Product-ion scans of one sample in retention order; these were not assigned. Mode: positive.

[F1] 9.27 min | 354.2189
mzs: [55.0718,142.0451,166.0892,173.0794,206.1138,268.1769,292.2301,336.2160,337.2174,354.2220]
intensities: [8,16,7,8,9,8,15,18,8,100]

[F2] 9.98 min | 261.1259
mzs: [107.9564,145.0896,150.9178,157.1075,181.0586,192.9322,222.1649,226.9160,230.0298,261.1297]
intensities: [9,10,8,10,8,8,8,8,11,100]

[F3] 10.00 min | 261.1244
mzs: [99.0250,143.0686,171.8455,203.8737,204.0954,217.9901,225.8831,237.9274,239.9488,244.0918]
intensities: [89,74,81,66,81,100,68,89,74,100]

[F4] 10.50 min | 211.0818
mzs: [54.0339,85.0096,121.1023,168.9176,169.0740,169.1065,185.0633,193.0768,194.0816,211.0845]
intensities: [8,8,7,7,23,7,6,17,7,100]

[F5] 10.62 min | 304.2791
mzs: [88.0777,169.8166,200.0301,248.9076,256.2608,257.2661,265.7509,266.9951,270.9973,286.2723]
intensities: [14,16,16,16,100,38,16,15,16,34]

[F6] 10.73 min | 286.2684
mzs: [75.0951,81.9617,135.0703,147.0964,180.8503,209.8772,250.9310,268.2618,269.2661,286.2720]
intensities: [6,6,6,5,6,6,5,82,32,100]

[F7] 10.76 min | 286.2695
mzs: [57.9657,100.0753,129.9749,185.0557,210.8273,243.9123,244.2699,267.2657,268.2624,269.2666]
intensities: [3,5,3,3,3,3,3,3,100,12]

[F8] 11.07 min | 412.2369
mzs: [96.0880,110.0094,111.9953,152.0718,178.1433,215.2030,270.1685,271.2239,272.2323,316.8690]
intensities: [7,7,6,6,5,11,7,100,11,7]

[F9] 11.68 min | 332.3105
mzs: [106.1016,118.0790,122.0779,164.1810,213.9739,216.1104,284.2906,289.1890,303.1151,332.3144]
intensities: [5,4,5,4,5,4,11,4,4,100]

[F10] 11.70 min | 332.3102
mzs: [189.9498,200.1479,208.9578,225.1983,284.2934,285.2968,286.9928,310.7514,315.3046,332.3139]
intensities: [3,3,3,3,13,5,3,4,3,100]

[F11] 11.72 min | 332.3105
mzs: [54.9477,103.1310,113.9415,118.0871,151.0719,208.0239,226.0655,284.2924,285.2955,332.3137]
intensities: [4,3,3,4,3,3,5,10,5,100]

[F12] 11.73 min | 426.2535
mzs: [123.1147,216.0635,258.3177,271.8625,285.2413,286.2445,307.7204,318.9947,368.2101,408.2483]
intensities: [9,9,10,8,100,27,9,10,12,10]

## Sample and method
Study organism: Microbial and fungal isolates from lichen
Mass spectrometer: maXis
Study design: Microbial isolates (bacteria, fungi, cyanobacteria) were cultured from a Peltigera hymenina lichen on different agar media and extracted for LC-MS/MS. The data were co-networked with lichen scrape spectra to assign molecules to producer microbes.
Material: agar culture extract
Project: Lichen isolates
MassIVE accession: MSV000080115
